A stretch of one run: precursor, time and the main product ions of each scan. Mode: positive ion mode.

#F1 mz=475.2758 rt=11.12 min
Mass, int
475.274, 100.0
341.302, 74.1
134.980, 40.0
381.293, 17.8
209.015, 15.5
342.301, 14.8
95.087, 8.2
443.249, 7.1
457.251, 6.5
169.025, 6.1
473.255, 5.4
176.991, 5.2
150.946, 4.9
109.100, 4.6
285.278, 4.6
112.994, 4.4
343.310, 4.3
181.160, 4.3

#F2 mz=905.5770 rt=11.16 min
Mass, int
169.024, 100.0
341.302, 98.4
435.282, 28.5
342.305, 23.8
475.274, 10.5
112.999, 9.9
187.035, 9.5
170.029, 8.4
436.284, 6.8
343.305, 5.5
267.269, 3.7

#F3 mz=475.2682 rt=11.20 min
Mass, int
475.267, 100.0
341.296, 60.7
134.978, 35.2
209.013, 18.3
381.290, 14.6
342.300, 11.0
457.255, 5.4
176.985, 4.8
443.242, 4.6
382.293, 2.7
95.085, 2.3
458.261, 2.1
267.261, 2.0
363.278, 1.9
343.184, 1.9
109.099, 1.9
343.300, 1.9

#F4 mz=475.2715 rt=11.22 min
Mass, int
475.271, 100.0
341.299, 50.7
134.979, 24.7
209.014, 13.7
342.301, 10.6
381.290, 9.8
443.248, 4.0
457.262, 4.0
343.305, 3.0
176.990, 2.6
473.259, 1.8
95.081, 1.6
382.289, 1.5

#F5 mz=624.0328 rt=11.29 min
Mass, int
622.029, 100.0
540.004, 12.3
477.988, 6.3
558.016, 5.2
475.993, 4.0
393.971, 3.8
455.986, 3.1

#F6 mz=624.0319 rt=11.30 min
Mass, int
622.029, 100.0
540.006, 12.3
477.988, 5.7
558.014, 3.6
393.970, 3.4
475.993, 3.1

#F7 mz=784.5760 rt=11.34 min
Mass, int
184.071, 100.0
334.154, 12.7
335.157, 12.2
185.075, 9.7
341.297, 8.4
475.274, 8.1
240.952, 7.3
524.208, 6.4
332.150, 6.1
784.571, 6.0
521.187, 5.0
186.071, 4.9
451.188, 4.8
488.204, 4.7
520.182, 4.7
258.964, 4.5
239.947, 4.3
169.027, 4.3

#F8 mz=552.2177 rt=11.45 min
Mass, int
285.957, 100.0
242.953, 31.5
229.924, 29.8
227.953, 25.3
212.930, 23.9
241.965, 22.0
247.937, 20.9
244.949, 20.4
239.951, 19.3
257.961, 17.9
184.932, 17.7
240.943, 17.6
255.945, 17.4
186.937, 16.5
200.951, 16.5
169.023, 14.9
209.936, 14.6
202.944, 14.1

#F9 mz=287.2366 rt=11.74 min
Mass, int
287.234, 100.0
149.132, 27.4
119.084, 25.4
229.159, 20.9
105.069, 18.7
177.161, 18.7
150.946, 17.8
147.114, 17.7
109.106, 17.1
269.225, 17.1
271.240, 17.0
121.101, 15.9
145.103, 15.6
107.084, 15.3
137.094, 14.1
149.092, 13.5
149.043, 13.4
143.085, 13.2

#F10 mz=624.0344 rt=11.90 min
Mass, int
622.028, 100.0
540.004, 15.1
477.988, 5.3
558.017, 4.3
393.971, 4.0
455.987, 3.8
475.994, 3.6
413.977, 3.0

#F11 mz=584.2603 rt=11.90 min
Mass, int
299.139, 100.0
300.140, 24.6
286.133, 24.0
584.263, 8.2
227.119, 5.3
476.001, 4.8
397.372, 4.6
269.101, 4.5
268.119, 4.5
301.143, 4.4
285.123, 4.2
271.138, 4.2
271.111, 3.9
558.009, 3.8
297.123, 3.5
287.131, 3.3
211.121, 3.1
211.081, 3.1

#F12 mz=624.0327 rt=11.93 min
Mass, int
622.029, 100.0
540.005, 13.6
477.988, 6.5
558.014, 4.6
393.969, 3.4
475.994, 3.2

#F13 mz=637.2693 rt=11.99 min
Mass, int
581.210, 100.0
525.150, 46.5
337.005, 46.1
393.064, 41.6
582.213, 32.8
637.268, 30.4
526.157, 14.8
469.091, 12.1
147.108, 10.7
239.034, 7.7
394.067, 7.5
583.212, 7.1
338.008, 4.8
395.068, 4.4
295.090, 3.9
527.158, 3.1
189.154, 3.1

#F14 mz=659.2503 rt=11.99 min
Mass, int
659.249, 100.0
639.284, 5.4
498.245, 2.8
459.272, 2.7
305.234, 2.6
583.226, 2.6
616.145, 2.6
391.137, 2.5
657.739, 2.5
124.075, 2.4
133.080, 2.4
220.046, 2.4
238.790, 2.4
146.087, 2.3
158.066, 2.3
239.033, 2.3
239.079, 2.3
491.943, 2.3

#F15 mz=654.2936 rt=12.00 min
Mass, int
581.211, 100.0
637.268, 80.7
582.213, 42.3
638.273, 30.1
525.153, 25.9
393.065, 24.6
337.005, 18.1
147.109, 10.9
526.154, 10.5
639.267, 10.5
583.216, 9.2
265.263, 8.6
469.087, 6.6
371.213, 6.1
288.843, 5.7
264.250, 5.7
351.154, 5.7
338.015, 5.5

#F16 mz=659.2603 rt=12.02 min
Mass, int
659.260, 100.0
216.076, 9.9
368.904, 8.8
272.132, 8.7
153.086, 8.5
299.072, 8.5
339.031, 8.4
181.043, 8.0
329.207, 8.0
141.998, 7.9
206.036, 7.8
501.272, 7.8
583.233, 7.8
178.134, 7.7
128.960, 7.4
381.253, 7.4
181.913, 7.3
221.131, 7.3

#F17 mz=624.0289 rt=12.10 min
Mass, int
622.025, 100.0
540.001, 13.3
477.985, 6.2
558.010, 4.9
393.969, 4.1
475.989, 3.1
455.984, 3.1

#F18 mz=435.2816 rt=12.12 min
Mass, int
169.024, 100.0
112.998, 95.8
94.990, 12.0
113.979, 8.8
266.281, 6.3
121.098, 5.5
181.136, 5.1
167.008, 5.0
109.098, 4.8
225.044, 4.7
216.959, 4.7
151.011, 4.6
185.010, 4.6
118.966, 4.5
127.977, 4.5
136.998, 4.3
307.122, 4.3
427.762, 4.3

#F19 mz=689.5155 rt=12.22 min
Mass, int
689.516, 100.0
184.084, 13.7
338.928, 13.0
464.704, 12.7
622.023, 12.7
169.027, 12.4
327.223, 12.0
227.096, 11.7
571.241, 11.5
306.679, 11.2
122.013, 10.7
221.121, 10.7
237.101, 10.7
255.052, 10.5
312.874, 10.5
144.071, 10.4
312.302, 10.4
351.194, 10.4

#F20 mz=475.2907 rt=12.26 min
Mass, int
251.047, 100.0
307.109, 82.2
363.171, 74.3
364.176, 32.8
475.289, 26.9
252.053, 20.8
308.114, 19.0
341.308, 18.9
209.022, 13.4
169.025, 13.3
367.313, 13.2
473.266, 11.9
106.965, 10.9
382.315, 9.8
381.289, 9.7
341.367, 8.7
169.079, 8.4
205.012, 8.0

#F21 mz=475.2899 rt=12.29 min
Mass, int
363.170, 100.0
251.046, 82.0
307.107, 76.2
147.118, 16.9
252.056, 16.9
308.115, 16.4
364.174, 15.4
341.298, 12.3
381.301, 10.7
251.119, 9.3
307.161, 8.7
339.284, 7.9
112.997, 7.6
118.964, 7.5
134.981, 6.9
251.092, 6.9
161.035, 6.8
131.937, 6.7

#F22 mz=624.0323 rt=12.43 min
Mass, int
622.029, 100.0
540.005, 12.9
477.989, 5.7
558.017, 4.3
393.971, 3.4
475.991, 3.0

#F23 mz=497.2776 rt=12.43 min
Mass, int
497.272, 100.0
441.217, 30.8
169.025, 28.1
156.965, 13.7
113.003, 10.2
495.234, 9.2
442.221, 8.9
169.061, 8.2
466.266, 7.3
133.106, 6.8
465.233, 6.8
252.056, 6.4
183.087, 6.3
395.802, 6.3
193.202, 5.9
190.981, 5.8
148.992, 5.7
367.170, 5.6

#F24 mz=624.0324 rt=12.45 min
Mass, int
622.029, 100.0
540.005, 12.2
477.989, 4.8
558.016, 4.4
393.970, 3.3
475.993, 3.3

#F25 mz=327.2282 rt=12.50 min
Mass, int
327.227, 100.0
325.203, 25.5
256.262, 25.1
285.274, 24.4
149.131, 18.7
249.257, 15.2
257.266, 14.8
153.136, 13.5
110.111, 13.3
136.120, 13.1
160.151, 13.1
51.977, 12.9
135.116, 12.9
293.761, 12.9
121.102, 12.6
180.119, 12.4
267.268, 11.8
131.114, 11.6

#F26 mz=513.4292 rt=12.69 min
Mass, int
513.428, 100.0
341.313, 8.7
363.180, 7.9
510.541, 7.6
208.920, 7.3
283.267, 6.9
309.999, 6.9
327.266, 6.9
113.005, 6.8
262.196, 6.8
130.046, 6.4
184.082, 6.4
183.035, 6.2
204.101, 5.9
147.116, 5.5
306.178, 5.5
505.025, 5.5
228.994, 5.4

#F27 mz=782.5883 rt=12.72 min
Mass, int
184.079, 100.0
146.987, 12.3
724.506, 9.7
782.589, 9.7
599.522, 8.9
185.083, 8.2
723.524, 7.8
577.531, 4.1
125.005, 3.7
725.511, 3.6
780.570, 3.6
467.268, 3.4
526.325, 3.2
496.338, 3.0
147.991, 3.0

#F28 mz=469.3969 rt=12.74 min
Mass, int
469.399, 100.0
341.313, 12.4
141.963, 9.0
169.028, 8.1
339.199, 5.3
214.937, 4.8
177.030, 4.7
178.984, 4.7
371.007, 4.3
430.240, 3.9
262.758, 3.8
280.050, 3.7
187.158, 3.7
272.116, 3.7
453.690, 3.7
100.957, 3.6
163.117, 3.5
332.274, 3.5

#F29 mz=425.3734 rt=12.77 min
Mass, int
425.374, 100.0
313.280, 13.4
170.997, 10.7
173.017, 9.0
359.213, 8.8
189.010, 7.6
184.992, 7.4
297.136, 7.1
159.001, 6.9
203.030, 6.6
199.033, 6.3
341.196, 6.3
265.085, 5.8
176.988, 5.7
155.015, 5.6
96.071, 5.1
185.012, 5.1
129.978, 5.0

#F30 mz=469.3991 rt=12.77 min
Mass, int
469.398, 100.0
467.193, 15.4
169.030, 13.6
358.046, 13.4
246.933, 12.3
190.999, 11.5
342.334, 11.1
209.132, 11.0
170.032, 10.7
265.143, 10.3
393.856, 10.3
158.999, 10.0
187.053, 9.8
332.302, 9.3
341.316, 9.3
201.028, 9.2
466.546, 9.2
467.559, 9.2

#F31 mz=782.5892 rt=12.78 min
Mass, int
184.079, 100.0
146.986, 12.9
723.519, 11.1
782.596, 9.8
599.519, 8.1
185.082, 5.9
577.540, 5.8
724.509, 5.4
578.535, 3.1

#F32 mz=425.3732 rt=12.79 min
Mass, int
425.374, 100.0
174.995, 19.5
203.025, 9.9
173.012, 9.4
189.024, 9.4
167.037, 9.3
116.994, 8.6
109.105, 8.3
169.021, 8.1
199.007, 8.1
157.017, 8.1
378.240, 7.8
142.998, 6.7
186.987, 6.7
341.205, 6.7
152.996, 6.6
197.067, 6.6
379.222, 6.6

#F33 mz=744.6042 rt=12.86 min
Mass, int
184.078, 100.0
185.083, 13.6
744.599, 13.4
204.091, 9.8
125.002, 9.1
243.051, 7.0
124.080, 6.8
185.007, 6.7
742.601, 6.6
605.566, 6.5
184.121, 6.1
448.993, 6.1
219.177, 5.9
282.018, 5.9
254.151, 5.8
717.155, 5.6
186.114, 5.5
241.044, 5.5

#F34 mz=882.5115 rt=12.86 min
Mass, int
305.987, 100.0
882.511, 37.7
303.999, 13.9
335.932, 13.6
184.087, 13.1
626.248, 13.1
285.008, 11.3
404.220, 11.3
104.109, 11.1
306.992, 10.8
570.012, 10.5
710.013, 10.2
739.500, 10.0
787.161, 10.0
246.946, 9.9
307.992, 9.0
600.249, 9.0
163.015, 8.8

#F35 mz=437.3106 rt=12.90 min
Mass, int
169.030, 100.0
113.002, 66.9
209.054, 12.7
151.034, 7.9
361.050, 7.8
147.121, 7.5
170.033, 7.5
271.093, 7.1
379.266, 6.5
131.990, 6.4
186.999, 6.3
227.048, 6.3
137.000, 6.2
418.275, 6.1
175.141, 5.9
98.987, 5.8
206.228, 5.8
277.980, 5.8

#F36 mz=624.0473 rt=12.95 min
Mass, int
622.042, 100.0
540.017, 16.8
477.999, 6.7
558.029, 6.2
393.979, 4.8
476.004, 3.8

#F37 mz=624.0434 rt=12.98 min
Mass, int
622.040, 100.0
540.015, 12.9
477.997, 5.7
393.977, 3.8
558.027, 3.7

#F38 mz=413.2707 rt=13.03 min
Mass, int
413.270, 100.0
301.145, 79.1
189.017, 27.1
302.144, 15.8
199.149, 14.4
120.091, 9.7
395.300, 9.0
142.020, 8.3
135.110, 7.6
172.011, 7.4
209.044, 7.4
133.937, 7.2
167.071, 7.2
355.331, 6.9
139.111, 6.8
378.072, 6.8
183.025, 6.7
269.088, 6.7

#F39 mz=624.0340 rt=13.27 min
Mass, int
622.030, 100.0
540.007, 16.3
477.988, 6.4
558.018, 5.1
455.987, 4.0
475.994, 3.9
393.971, 3.6

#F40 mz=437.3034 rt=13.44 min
Mass, int
112.999, 100.0
169.026, 73.6
193.050, 21.5
269.147, 19.2
209.051, 18.8
381.284, 15.5
195.103, 13.2
331.172, 13.2
109.108, 12.5
119.085, 12.1
95.083, 11.6
419.207, 11.6
112.051, 11.3
375.368, 11.1
218.123, 10.6
212.874, 9.9
145.098, 9.7
187.044, 9.7

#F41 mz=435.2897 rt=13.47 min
Mass, int
169.025, 100.0
113.000, 49.9
209.049, 15.2
139.077, 12.9
315.184, 11.8
163.116, 11.6
210.043, 11.0
212.248, 11.0
381.277, 11.0
158.997, 10.9
420.270, 10.9
154.065, 10.4
214.259, 10.1
109.100, 9.9
253.010, 9.8
322.193, 9.8
152.012, 9.5
195.058, 9.5

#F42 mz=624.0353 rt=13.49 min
Mass, int
622.031, 100.0
540.007, 14.3
477.991, 5.4
558.018, 4.6
393.974, 4.2
475.995, 3.9
455.989, 3.6
624.036, 3.4
331.954, 3.2

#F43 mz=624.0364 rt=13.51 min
Mass, int
622.032, 100.0
540.009, 13.0
477.992, 6.6
558.019, 4.7
475.995, 3.3
393.972, 3.2

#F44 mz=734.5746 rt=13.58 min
Mass, int
184.074, 100.0
731.565, 15.1
185.073, 13.9
400.286, 11.3
732.625, 11.3
124.122, 11.2
123.117, 10.5
258.152, 10.5
388.679, 10.5
703.427, 10.5
498.262, 10.1
296.289, 9.9
215.098, 9.6
94.072, 9.4
417.337, 9.3
483.867, 9.3
281.066, 8.9
301.137, 8.9

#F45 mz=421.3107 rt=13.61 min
Mass, int
421.312, 100.0
365.252, 35.1
149.023, 18.5
366.245, 17.2
158.999, 15.5
309.187, 13.8
232.803, 9.8
190.999, 8.9
361.330, 7.7
297.073, 7.5
255.013, 7.4
419.350, 7.4
165.046, 7.0
158.974, 6.8
419.287, 6.6
185.013, 6.5
313.158, 6.5
105.030, 6.4

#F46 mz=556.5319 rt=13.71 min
Mass, int
264.270, 100.0
282.284, 84.4
300.292, 49.0
538.515, 46.7
283.285, 32.1
252.273, 29.5
265.259, 24.0
301.295, 22.9
539.529, 22.0
256.267, 21.7
318.305, 18.9
253.273, 17.7
265.272, 14.8
270.284, 14.8
280.260, 12.4
518.498, 12.1
111.117, 11.9
556.534, 11.0

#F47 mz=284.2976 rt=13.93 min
Mass, int
185.128, 100.0
238.881, 89.0
143.086, 88.3
215.888, 81.8
192.872, 80.5
115.960, 79.9
159.117, 79.9
149.101, 72.7
157.100, 69.5
145.100, 68.8
105.070, 66.9
109.106, 66.9
243.888, 63.6
210.887, 63.0
212.882, 62.4
215.145, 60.4
209.134, 57.8
235.911, 57.8

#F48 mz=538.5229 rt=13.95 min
Mass, int
264.271, 100.0
265.275, 20.6
282.281, 19.0
252.270, 15.6
256.267, 5.5
253.276, 4.8
266.278, 4.5

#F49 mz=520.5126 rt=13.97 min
Mass, int
264.271, 100.0
252.272, 19.9
282.280, 18.0
265.272, 14.2
190.910, 9.2
256.270, 8.0
518.406, 7.3
274.089, 6.7
311.109, 6.6
280.284, 6.4
162.962, 6.2
179.972, 6.2
520.512, 6.0
58.895, 5.8
214.980, 5.8
439.838, 5.8
57.898, 5.5
243.184, 5.5

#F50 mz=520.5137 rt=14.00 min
Mass, int
264.271, 100.0
265.274, 28.9
252.274, 18.8
282.284, 12.2
253.273, 6.3
283.282, 4.1
229.009, 3.3
520.507, 3.1

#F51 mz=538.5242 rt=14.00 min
Mass, int
264.272, 100.0
265.275, 24.5
282.282, 17.0
252.271, 13.8
283.285, 4.1
253.274, 3.0

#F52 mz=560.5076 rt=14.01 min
Mass, int
560.504, 100.0
164.060, 15.7
308.925, 13.7
114.096, 11.5
152.138, 10.9
155.082, 10.6
283.284, 10.6
558.441, 10.4
170.093, 10.2
195.999, 10.0
264.280, 9.7
208.126, 9.5
158.064, 8.9
471.394, 8.8
198.991, 8.6
189.014, 8.2
236.138, 8.2
494.001, 8.2

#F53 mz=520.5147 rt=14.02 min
Mass, int
264.272, 100.0
265.275, 29.1
252.271, 17.2
282.282, 15.0
283.287, 6.2
253.270, 4.4

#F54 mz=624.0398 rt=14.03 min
Mass, int
622.037, 100.0
540.012, 13.1
477.995, 4.9
558.022, 4.3
475.999, 3.2

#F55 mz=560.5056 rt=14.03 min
Mass, int
560.503, 100.0
264.268, 13.9
415.102, 12.3
119.094, 11.6
161.128, 11.4
124.090, 11.1
212.003, 10.5
179.003, 10.4
229.005, 10.0
211.101, 9.8
492.134, 9.6
550.620, 9.6
268.094, 9.5
514.402, 9.5
195.002, 9.3
114.092, 9.1
395.245, 9.1
180.936, 8.6

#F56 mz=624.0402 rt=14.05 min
Mass, int
622.036, 100.0
540.011, 13.1
477.993, 5.2
558.022, 4.8
475.998, 3.4
393.974, 3.2

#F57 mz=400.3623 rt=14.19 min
Mass, int
400.363, 100.0
115.963, 9.2
384.324, 8.2
191.086, 6.5
346.277, 5.9
229.930, 5.9
289.941, 5.7
260.985, 5.5
308.301, 5.4
126.967, 5.3
383.791, 5.2
397.335, 5.2
240.274, 5.1
258.109, 5.1
376.941, 5.1
100.958, 4.9
288.937, 4.8
307.983, 4.8

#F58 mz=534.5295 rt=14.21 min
Mass, int
264.271, 100.0
282.281, 21.6
252.267, 21.1
265.278, 18.2
242.967, 13.1
520.638, 11.7
363.857, 11.0
267.115, 10.3
176.990, 10.0
192.994, 9.9
262.303, 9.9
195.207, 9.7
531.445, 9.7
188.924, 9.5
96.090, 9.2
435.258, 9.2
250.294, 8.9
453.789, 8.9

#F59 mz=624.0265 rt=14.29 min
Mass, int
622.023, 100.0
540.000, 14.3
477.984, 6.4
393.967, 5.2
558.010, 5.1
475.990, 4.0
455.983, 3.8
624.027, 3.1

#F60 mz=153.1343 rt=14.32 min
Mass, int
153.137, 100.0
125.106, 40.9
96.074, 20.1
98.085, 12.6
137.098, 12.1
123.084, 10.9
110.059, 10.3
111.091, 9.6
138.124, 9.3
120.045, 8.5
109.070, 8.4
99.038, 8.2
138.047, 7.5
136.947, 6.2

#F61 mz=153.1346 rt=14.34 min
Mass, int
153.135, 100.0
125.108, 15.9
111.084, 11.3
66.009, 10.3
126.111, 9.6
137.102, 9.0
135.022, 6.1
120.075, 5.5

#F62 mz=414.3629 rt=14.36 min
Mass, int
414.362, 100.0
351.104, 8.8
395.293, 8.8
399.212, 7.5
246.172, 6.9
355.217, 6.9
396.291, 6.2
241.156, 6.1
116.047, 5.9
145.096, 5.9
249.207, 5.9
353.156, 5.9
119.080, 5.8
155.059, 5.8
244.252, 5.8
313.300, 5.8
368.198, 5.8
247.178, 5.6

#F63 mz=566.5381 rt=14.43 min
Mass, int
264.263, 100.0
265.265, 27.1
282.272, 24.5
236.233, 19.3
252.264, 18.2
254.244, 6.8
548.532, 5.1
237.236, 4.7
284.287, 4.4
247.241, 3.8
93.068, 3.7
266.266, 3.6
283.278, 3.4

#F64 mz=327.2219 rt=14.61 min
Mass, int
327.221, 100.0
215.883, 20.3
233.893, 19.8
220.863, 15.2
217.879, 14.3
243.876, 14.0
192.872, 13.5
210.874, 12.9
325.200, 11.9
222.855, 10.8
126.966, 10.4
262.888, 10.2
231.861, 9.1
155.080, 8.9
235.888, 8.9
263.887, 8.9
269.111, 8.6
240.871, 8.4

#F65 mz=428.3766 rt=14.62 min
Mass, int
428.378, 100.0
426.347, 20.8
245.195, 17.2
199.017, 13.0
260.103, 12.2
238.865, 11.8
181.163, 11.3
362.966, 11.3
203.014, 10.9
298.962, 10.9
293.206, 10.8
154.993, 10.6
135.078, 10.4
145.101, 10.4
176.979, 10.4
167.003, 10.2
177.085, 10.1
293.966, 9.5

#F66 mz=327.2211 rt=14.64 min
Mass, int
327.222, 100.0
325.216, 18.5
115.965, 16.1
210.874, 15.7
245.880, 15.4
261.884, 14.4
202.863, 13.6
233.896, 13.0
230.855, 12.0
204.939, 11.8
121.106, 10.8
120.959, 10.3
219.870, 10.2
235.113, 9.7
192.871, 9.6
228.889, 9.4
117.957, 9.3
212.871, 9.1

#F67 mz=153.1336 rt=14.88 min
Mass, int
153.134, 100.0
111.087, 16.0
123.082, 11.2
125.126, 7.7
138.107, 7.7
96.077, 6.9
124.961, 6.9
112.975, 6.4
125.104, 6.4
107.042, 6.3
98.080, 6.1
137.064, 6.1
109.071, 6.0
135.017, 6.0
97.079, 5.7
110.060, 5.6
126.104, 4.9

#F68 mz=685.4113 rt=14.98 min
Mass, int
685.416, 100.0
291.023, 11.1
337.147, 11.1
203.120, 10.3
525.184, 9.7
683.398, 9.7
424.373, 9.5
499.216, 9.1
667.507, 8.7
353.150, 8.3
335.146, 8.1
354.197, 8.1
156.860, 7.9
313.087, 7.9
505.141, 7.9
647.983, 7.9
602.005, 7.7
393.212, 7.3

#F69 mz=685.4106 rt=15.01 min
Mass, int
685.411, 100.0
665.926, 3.7
497.259, 3.3
387.165, 3.2
155.061, 3.0
683.511, 2.6
677.077, 2.5
264.262, 2.4
203.049, 2.3
553.343, 2.3
437.669, 2.3
609.382, 2.3
683.678, 2.3
668.812, 2.2
403.136, 2.2
638.088, 2.2
383.112, 2.1
460.254, 2.1

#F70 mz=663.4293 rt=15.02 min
Mass, int
495.251, 100.0
551.310, 71.8
607.370, 52.3
496.253, 50.8
439.187, 40.9
440.188, 37.9
608.377, 29.3
552.313, 26.7
383.127, 23.9
609.374, 17.9
496.373, 17.3
553.316, 16.6
663.436, 14.4
327.069, 13.6
301.281, 12.9
648.605, 11.6
181.046, 11.2
495.329, 11.2

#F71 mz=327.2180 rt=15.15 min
Mass, int
327.220, 100.0
325.203, 30.3
245.884, 28.4
215.882, 17.6
186.216, 13.1
261.893, 13.0
220.861, 12.8
192.870, 11.8
135.963, 10.8
230.862, 10.4
281.149, 10.3
118.964, 9.9
193.066, 9.7
110.966, 9.4
151.011, 9.4
151.101, 9.3
279.904, 9.3
284.287, 9.2

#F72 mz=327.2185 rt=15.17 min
Mass, int
327.223, 100.0
325.200, 24.1
210.880, 19.3
185.102, 13.1
238.868, 13.1
291.308, 12.8
99.023, 11.9
202.854, 11.9
153.968, 11.3
187.109, 11.3
149.957, 11.2
285.032, 11.2
151.104, 10.8
236.287, 10.8
117.956, 10.6
239.130, 10.6
245.885, 10.6
325.256, 10.6

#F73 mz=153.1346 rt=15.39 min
Mass, int
153.133, 100.0
111.089, 15.6
92.053, 12.8
125.103, 10.5
124.094, 10.1
98.082, 9.8
124.118, 9.8
112.088, 9.7
137.099, 9.7
97.079, 9.4
96.078, 8.6
123.093, 8.0
92.895, 6.4

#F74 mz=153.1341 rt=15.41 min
Mass, int
153.134, 100.0
137.108, 12.2
98.079, 11.0
125.100, 8.6
96.079, 6.6
111.090, 6.5
112.092, 6.1
136.089, 5.5
151.121, 5.4
108.079, 5.1
115.115, 5.1
122.054, 5.0
97.075, 4.3
123.091, 3.8
110.081, 3.2

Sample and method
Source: Homo sapiens
Acquired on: maXis
Sample: material: gastrointestinal mucosal biopsy or stool; method: aqueous extract, maXis
Dataset: Human dataset
Keywords: Human, Gastrointestinal tract
Repository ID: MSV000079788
